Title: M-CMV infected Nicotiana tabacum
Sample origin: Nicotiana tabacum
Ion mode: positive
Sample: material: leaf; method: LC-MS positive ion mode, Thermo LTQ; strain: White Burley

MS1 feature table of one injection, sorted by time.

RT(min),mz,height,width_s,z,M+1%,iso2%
0.02,154.8,4.0e5,2,1,5,-
0.02,136.9,2.8e5,2,-,-,-
0.02,151.0,1.3e5,2,-,-,-
0.02,165.0,8.4e4,2,-,-,-
0.53,278.3,7.0e4,3,-,-,-
0.54,180.1,1.4e5,5,-,-,-
0.54,364.2,6.2e4,6,-,-,-
0.55,138.2,8.5e5,5,-,-,-
0.55,166.2,4.8e5,4,-,-,-
0.55,247.0,1.1e5,4,-,-,-
0.55,178.1,6.2e4,3,-,-,-
0.55,166.7,2.9e6,5,1,3,-
0.55,146.1,1.5e6,5,1,12,4
0.55,152.1,4.6e5,5,-,-,-
0.55,156.7,2.5e5,4,-,-,-
0.55,232.8,2.4e5,5,-,-,-
0.55,184.0,1.6e5,2,-,-,-
0.55,134.2,6.6e4,3,-,-,-
0.56,122.9,4.9e6,5,1,15,15
0.56,138.8,3.1e6,5,1,2,2
0.56,150.9,2.1e6,5,-,-,-
0.56,234.7,8.8e5,4,1,15,16
0.56,218.9,8.5e5,5,-,-,-
0.56,104.9,6.7e5,5,1,14,17
0.56,120.9,6.5e5,4,-,-,-
0.56,119.0,3.1e5,5,-,-,-
0.56,219.9,2.4e5,5,-,-,-
0.56,250.8,2.1e5,5,1,21,20
0.56,248.7,1.5e5,5,-,-,-
0.56,250.0,1.3e5,5,-,-,-
0.56,194.1,9.6e4,5,-,-,-
0.56,120.2,8.7e4,5,-,-,-
0.56,142.9,7.2e4,5,-,-,-
0.56,216.9,7.1e4,4,-,-,-
0.57,166.8,2.5e6,5,1,3,-
0.57,136.8,1.4e6,5,-,-,-
0.57,152.9,8.2e5,5,-,-,-
0.57,164.8,5.5e5,5,-,-,-
0.57,180.8,4.9e5,5,-,-,-
0.57,148.9,3.7e5,4,-,-,-
0.57,89.0,3.7e5,5,1,7,-
0.57,194.8,3.3e5,5,-,-,-
0.57,184.6,3.2e5,5,-,-,-
0.57,220.9,3.1e5,5,1,21,-
0.57,135.0,1.8e5,5,-,-,-
0.57,133.0,1.6e5,5,-,-,-
0.57,156.1,1.0e5,3,-,-,-
0.57,262.9,9.1e4,4,-,-,-
0.57,178.9,1.5e5,5,-,-,-
0.57,248.1,1.0e5,3,-,-,-
0.60,186.8,6.5e4,3,-,-,-
0.61,321.0,1.2e5,2,-,-,-
0.61,337.0,6.7e4,2,-,-,-
0.62,404.8,9.5e4,2,-,-,-
0.62,488.8,7.9e4,2,-,-,-
0.62,420.9,6.5e4,2,-,-,-
0.62,84.9,7.1e4,5,-,-,-
0.63,290.9,1.0e6,3,-,-,-
0.63,206.9,9.5e5,2,1,4,-
0.63,168.8,8.4e5,2,-,-,-
0.63,542.7,5.9e5,1,1,11,-
0.63,374.8,4.6e5,2,-,-,-
0.63,458.7,4.3e5,1,1,16,-
0.63,544.8,2.4e5,2,1,9,-
0.63,626.7,2.1e5,1,1,28,-
0.63,710.5,1.4e5,1,1,34,-
0.63,794.5,1.0e5,1,-,-,-
0.63,202.0,9.6e4,2,-,-,-
0.63,164.2,9.0e4,7,-,-,-
0.63,460.8,2.1e5,2,-,-,-
0.63,628.7,1.8e5,3,-,-,-
0.63,546.8,9.5e4,2,-,-,-
0.63,796.7,6.8e4,3,-,-,-
0.63,714.7,6.2e4,1,1,38,-
0.64,209.0,4.9e5,3,-,-,-
0.64,112.9,9.2e4,2,-,-,-
0.64,325.3,8.7e4,1,1,19,-
0.64,450.9,7.7e4,4,-,-,-
0.64,211.1,7.0e4,2,-,-,-
0.65,175.1,2.3e6,1,-,-,-
0.65,171.0,1.6e6,1,1,6,8
0.65,185.0,1.5e6,1,1,7,9
0.65,156.2,2.7e5,1,-,-,-
0.65,317.1,1.3e5,1,-,-,-
0.65,194.1,7.4e4,2,-,-,-
0.65,223.0,6.6e4,1,1,22,-
0.65,133.0,3.5e6,1,1,15,2
0.65,225.1,5.9e5,1,1,10,-
0.65,278.8,3.3e5,1,-,-,-
0.65,265.0,2.0e5,2,1,17,-
0.65,243.2,7.1e4,1,-,-,-
0.65,304.3,7.0e4,1,-,-,-
0.66,147.1,2.5e7,1,-,-,-
0.66,104.0,5.0e6,2,1,6,9
0.66,292.9,2.5e6,1,1,14,2
0.66,292.3,4.9e5,2,-,-,-
0.66,90.0,4.3e5,1,-,-,-
0.66,184.1,2.9e5,1,-,-,-
0.66,149.1,1.8e5,3,-,-,-
0.66,130.1,1.5e5,2,-,-,-
0.68,120.0,1.0e6,2,1,5,3
0.68,170.0,2.4e5,3,-,-,-
0.68,188.0,1.0e5,2,-,-,-
0.68,189.2,9.9e4,2,-,-,-
0.68,202.0,9.3e4,3,-,-,-
0.68,307.0,6.7e4,2,-,-,-
0.68,148.1,1.7e6,4,-,-,-
0.68,84.0,1.7e5,2,-,-,-
0.68,339.2,8.2e4,2,1,19,6
0.69,265.2,1.5e5,1,1,20,8
0.70,205.1,6.6e5,3,1,10,6
0.70,169.1,2.0e5,2,-,-,-
0.70,176.1,1.7e5,2,-,-,-
0.70,204.2,1.3e5,3,-,-,-
0.70,145.0,7.4e4,3,-,-,-
0.71,198.1,6.0e5,3,1,9,-
0.71,309.2,3.3e5,2,1,23,4
0.71,163.0,2.3e5,4,-,-,-
0.71,177.1,1.2e5,3,1,12,-
0.71,180.1,6.2e4,4,-,-,-
0.71,159.1,7.0e4,2,-,-,-
0.72,118.0,5.4e5,2,1,8,-
0.72,242.1,2.3e5,2,1,13,4
0.72,137.0,1.6e5,3,-,-,-
0.72,138.1,2.2e5,2,1,11,-
0.72,154.1,6.1e4,3,-,-,-
0.73,191.2,3.4e5,2,1,12,-
0.73,160.1,1.3e5,2,-,-,-
0.73,203.1,1.2e5,2,-,-,-
0.73,93.0,9.9e4,4,1,8,-
0.73,357.4,9.5e4,3,1,20,-
0.74,374.3,1.7e5,3,1,15,8
0.74,150.1,8.9e4,2,-,-,-
0.75,116.0,8.5e5,2,1,8,-
0.75,86.0,4.5e5,2,1,7,-
0.75,231.0,1.3e5,2,1,11,5
0.75,234.2,9.8e4,2,1,23,-
0.76,434.1,2.1e5,2,1,15,4
0.76,276.2,1.2e5,2,-,-,-
0.76,193.0,1.7e5,3,1,10,-
0.76,161.1,1.1e5,2,-,-,-
0.76,272.1,1.0e5,2,1,15,-
0.77,98.0,4.3e5,2,1,9,-
0.77,226.2,2.5e5,3,1,12,5
0.78,286.1,6.5e5,3,1,14,3
0.78,118.0,1.7e5,2,-,-,-
0.79,131.1,5.8e5,2,1,9,-
0.80,274.2,9.9e4,2,1,16,-
0.80,104.0,6.9e4,2,-,-,-
0.80,210.1,9.5e5,2,1,8,2
0.82,175.2,8.8e5,2,1,9,2
0.82,174.2,2.0e5,2,-,-,-
0.82,360.1,9.6e5,2,1,15,4
0.83,255.1,9.0e5,1,1,14,3
0.83,335.2,2.0e5,2,1,11,3
0.83,277.3,1.7e5,4,-,-,-
0.84,144.1,1.0e5,2,-,-,-
0.84,168.1,8.3e4,3,-,-,-
0.84,179.2,7.2e4,2,-,-,-
0.84,150.1,1.5e5,2,-,-,-
0.85,102.0,1.3e6,2,1,6,-
0.85,84.0,8.5e5,2,1,8,-
0.85,244.3,6.1e4,2,-,-,-
0.87,330.2,1.9e5,2,1,13,4
0.87,172.1,8.2e4,3,-,-,-
0.88,161.1,1.5e5,2,1,20,-
0.88,256.2,6.4e4,2,-,-,-
0.88,321.9,1.3e5,3,1,22,7
0.88,135.0,9.9e4,4,-,-,-
0.90,244.2,8.9e4,2,1,21,-
0.90,136.0,4.2e6,2,1,7,-
0.92,330.2,1.3e5,2,1,11,-
0.93,152.0,6.6e5,2,1,8,-
0.93,163.1,3.0e5,2,1,15,-
0.94,146.0,6.9e5,2,1,9,-
0.95,244.1,3.2e5,2,1,13,-
0.95,487.1,6.1e4,2,1,28,4
0.95,118.0,4.8e6,2,1,6,1
0.95,235.0,1.1e5,2,1,12,-
0.96,515.4,3.8e5,2,1,26,5
0.97,130.0,2.5e5,2,1,10,-
1.00,256.1,5.6e5,2,1,11,-
1.00,242.1,8.6e4,2,1,14,-
1.01,130.1,1.4e5,2,-,-,-
1.03,189.1,6.2e4,3,-,-,-
1.03,132.0,4.9e5,2,-,-,-
1.04,168.0,2.1e5,2,-,-,-
1.06,206.3,1.0e5,2,-,-,-
1.07,149.1,3.2e6,2,1,10,-
1.07,170.0,4.3e6,2,1,10,1
1.08,515.4,3.2e5,2,1,32,9
1.08,339.0,1.8e5,2,1,15,-
1.09,240.2,5.5e5,2,1,17,3
1.09,130.1,7.6e4,2,-,-,-
1.11,153.0,1.8e7,2,1,7,5
1.11,304.9,3.8e5,2,-,-,-
1.12,150.1,4.3e5,2,1,15,-
1.12,415.1,8.8e4,2,1,14,-
1.13,124.1,7.3e4,2,-,-,-
1.14,240.2,3.9e5,1,1,14,3
1.14,179.1,3.9e5,1,1,16,-
1.15,341.3,2.2e5,1,-,-,-
1.15,515.4,1.4e5,2,1,32,8
1.16,163.1,7.4e7,2,1,11,1
1.16,324.8,1.4e6,2,1,18,1
1.16,323.9,3.4e5,2,-,-,-
1.16,360.8,1.6e5,1,1,30,25
1.20,93.0,3.1e5,5,-,-,-
1.20,159.1,2.9e5,9,-,-,-
1.20,515.5,8.9e4,2,-,-,-
1.26,258.1,8.9e4,2,1,19,-
1.26,515.4,2.3e6,2,1,28,6
1.27,202.2,7.1e5,2,1,14,-
1.27,210.0,1.1e5,4,-,-,-
1.27,102.1,1.1e5,20,-,-,-
1.28,222.1,3.5e5,6,1,11,-
1.30,357.3,4.4e5,1,1,25,4
1.31,179.0,9.5e5,2,1,12,-
1.31,332.3,3.4e5,1,1,16,4
1.31,161.1,7.5e6,1,1,14,-
1.32,515.3,6.5e5,2,1,28,7
1.32,124.0,2.5e5,2,1,7,-
1.32,256.3,8.2e4,2,1,12,-
1.33,130.0,1.1e6,2,1,7,-
1.33,147.0,2.6e5,2,-,-,-
1.33,147.9,8.3e4,2,-,-,-
1.33,289.9,7.4e4,2,1,23,26
1.33,259.0,3.8e5,2,1,13,5
1.35,267.0,6.6e4,2,-,-,-
1.35,138.1,5.3e6,2,1,9,1
1.36,186.1,4.6e6,1,1,10,2
1.36,371.0,3.9e5,1,1,20,6
1.36,96.2,7.2e4,4,-,-,-
1.36,182.1,2.6e6,2,1,11,2
1.36,367.0,3.3e5,2,1,20,-
1.36,362.9,1.3e5,2,1,24,-
1.36,185.1,7.0e4,3,-,-,-
1.38,425.8,8.0e4,1,1,27,-
1.38,245.1,1.5e6,2,1,11,4
1.38,488.9,5.4e5,1,1,18,4
1.38,267.1,9.6e4,2,1,11,-
1.38,599.5,7.9e4,2,1,20,11
1.41,256.1,1.6e5,2,1,13,8
1.45,205.0,1.7e5,2,1,13,-
1.45,188.1,9.5e4,2,-,-,-
1.46,319.1,9.4e4,2,1,17,-
1.47,132.0,6.6e6,2,1,7,1
1.47,263.1,1.4e5,3,1,18,-
1.47,307.0,9.9e4,2,1,19,6
1.51,269.0,8.4e5,2,1,14,3
1.51,590.0,9.2e4,2,1,24,-
1.52,135.0,2.2e7,2,1,7,1
1.52,268.3,1.0e5,4,-,-,-
1.52,413.0,7.0e4,3,1,26,6
1.52,132.0,9.6e6,2,1,7,-
1.52,265.9,4.5e5,2,1,7,-
1.52,262.9,1.8e5,2,1,16,-
1.54,348.3,1.0e5,2,1,15,5
1.56,168.1,1.9e5,2,-,-,-
1.56,126.0,1.4e5,2,1,15,-
1.56,102.1,1.3e5,8,-,-,-
1.59,279.1,2.3e5,8,-,-,-
1.62,237.8,1.7e5,1,-,-,-
1.62,171.1,9.6e4,2,-,-,-
1.63,88.0,2.3e5,2,-,-,-
1.63,474.4,8.1e4,2,1,22,6
1.63,169.1,2.6e5,2,1,10,-
1.66,95.7,6.9e4,6,-,-,-
1.67,88.0,2.0e7,2,1,6,-
1.67,211.0,1.5e5,2,1,13,-
1.68,322.3,2.1e5,2,1,20,-
1.74,789.6,1.4e5,2,1,38,14
1.76,209.2,6.5e4,2,-,-,-
1.77,96.2,2.1e5,6,-,-,-
1.77,270.0,1.2e5,2,1,18,9
1.78,789.7,1.0e5,2,1,36,14
1.81,220.1,1.2e6,2,1,9,5
1.81,439.1,1.8e5,2,1,21,17
1.81,242.1,7.9e4,2,-,-,-
1.81,461.1,6.8e4,3,1,33,17
1.84,627.6,1.5e5,2,1,32,9
1.88,243.3,1.9e5,2,-,-,-
1.88,302.3,7.6e4,2,-,-,-
1.88,243.9,7.0e4,3,1,16,20
1.88,346.1,1.9e5,1,-,-,-
1.89,174.1,5.5e6,2,1,10,1
1.89,173.2,3.0e6,1,-,-,-
1.89,172.2,2.1e6,1,-,-,-
1.89,171.1,6.7e5,2,-,-,-
1.89,347.1,1.9e5,1,1,22,3
1.89,345.1,1.9e5,1,-,-,-
1.89,344.0,1.1e5,2,-,-,-
1.89,251.2,6.8e4,2,1,21,-
1.90,627.6,9.8e4,2,1,34,18
1.90,344.3,6.9e4,2,-,-,-
1.91,166.0,1.5e7,2,1,10,1
1.91,331.1,6.2e5,3,1,25,3
1.91,96.1,2.0e5,7,-,-,-
1.91,188.1,1.5e5,2,-,-,-
1.92,235.1,6.6e4,2,-,-,-
1.93,287.0,6.2e4,2,1,28,-
1.94,122.0,2.2e7,2,1,7,-
1.94,243.0,2.2e5,2,1,14,-
1.94,105.1,1.4e5,2,-,-,-
1.95,260.2,1.0e5,2,1,18,-
1.95,400.0,9.5e4,4,1,31,7
2.01,184.1,8.8e4,2,-,-,-
2.02,348.0,1.2e5,2,1,16,7
2.05,316.3,2.0e5,2,1,20,-
2.06,391.4,1.0e5,3,1,27,7
2.06,163.1,8.8e5,41,-,-,-
2.09,265.2,9.4e5,2,1,18,3
2.09,95.7,1.1e5,6,-,-,-
2.09,220.1,5.8e5,2,1,11,3
2.09,385.1,7.6e4,3,1,10,-
2.09,242.2,6.9e4,2,1,13,-
2.12,250.2,3.8e5,2,1,17,-
2.14,448.3,1.5e5,2,1,21,7
2.15,475.4,1.1e5,2,1,14,6
2.19,319.2,2.0e5,2,1,20,-
2.20,300.4,1.5e5,2,-,-,-
2.20,599.6,1.0e5,2,1,27,9
2.21,161.0,1.1e6,2,1,12,-
2.24,210.2,8.9e6,2,1,12,2
2.24,419.2,1.9e6,2,1,25,5
2.24,209.3,1.6e6,2,-,-,-
2.24,232.2,1.3e5,2,1,14,-
2.24,515.2,7.9e4,2,1,42,17
2.24,488.1,6.7e4,2,-,-,-
2.25,418.3,3.0e5,2,-,-,-
2.25,414.1,2.8e5,1,1,27,6
2.25,413.5,9.0e4,2,-,-,-
2.27,205.2,5.9e6,2,1,10,1
2.27,409.1,8.3e5,2,1,24,4
2.27,408.5,1.2e5,2,-,-,-
2.27,227.2,1.1e5,2,1,15,-
2.28,316.3,3.5e5,2,1,20,3
2.29,265.2,2.0e5,2,1,18,-
2.29,298.2,1.1e5,2,1,17,-
2.30,441.9,6.1e4,2,-,-,-
2.31,102.0,1.7e5,40,1,9,-
2.31,295.2,8.2e4,2,-,-,-
2.31,95.5,7.1e4,11,-,-,-
2.32,130.1,1.5e6,2,1,10,-
2.33,300.4,2.3e5,2,1,30,-
2.33,599.6,7.1e4,1,1,30,-
2.36,231.2,8.1e4,2,1,24,13
2.37,84.0,9.4e4,42,-,-,-
2.37,318.1,1.3e5,2,1,17,-
2.37,323.2,6.1e4,2,1,26,-
2.40,152.1,7.0e4,2,-,-,-
2.45,374.0,6.9e4,2,1,28,9
2.48,262.3,1.1e5,2,1,22,6
2.48,333.3,7.7e4,2,1,31,14
2.48,355.1,6.9e4,2,1,23,-
2.50,96.1,2.8e5,19,-,-,-
2.52,114.0,7.1e5,2,1,8,-
2.52,227.1,9.6e4,2,1,16,-
2.54,300.3,7.0e4,2,-,-,-
2.56,318.0,8.6e4,2,1,16,-
2.60,211.3,1.1e5,2,1,21,-
2.60,421.4,9.8e4,2,1,27,-
2.61,306.3,7.5e4,2,1,19,-
2.62,197.1,6.9e5,2,-,-,-
2.62,198.1,2.1e5,2,1,23,-
2.62,195.9,1.2e5,22,-,-,-
2.62,404.0,3.0e5,2,1,19,-
2.62,409.3,8.8e4,2,1,22,6
2.64,170.1,9.5e5,2,1,12,2
2.64,191.0,4.0e5,2,-,-,-
2.64,359.0,1.9e5,3,-,-,-
2.64,187.1,1.6e5,4,-,-,-
2.64,192.1,1.2e5,2,1,15,-
2.64,360.1,9.4e4,2,1,33,-
2.64,291.3,9.1e4,2,-,-,-
2.64,284.1,6.4e4,2,1,22,20
2.65,169.1,3.4e6,2,-,-,-
2.65,168.3,5.8e5,2,-,-,-
2.65,254.1,6.6e4,2,-,-,-
2.65,190.1,6.3e4,2,-,-,-
2.65,96.1,3.5e5,18,-,-,-
2.65,329.3,1.1e5,2,1,19,-
2.65,324.1,8.4e4,2,1,19,-
2.65,375.1,6.9e4,2,-,-,-
2.66,185.1,1.0e7,2,1,11,-
2.66,368.9,1.9e6,2,1,16,3
2.66,207.1,1.2e6,2,1,11,-
2.66,391.0,7.1e5,2,1,25,4
2.66,201.9,4.5e5,2,1,11,-
2.66,367.3,7.0e4,3,-,-,-
2.67,368.3,3.9e5,4,-,-,-
2.67,623.1,1.5e5,2,1,35,11
2.67,606.1,8.8e4,2,-,-,-
2.67,206.2,6.4e4,3,-,-,-
2.68,184.3,7.3e5,3,-,-,-
2.68,368.0,2.4e5,3,-,-,-
2.68,390.1,1.4e5,3,-,-,-
2.69,347.3,8.8e4,2,-,-,-
2.71,195.9,1.0e5,5,-,-,-
2.73,344.3,1.0e5,2,1,17,-
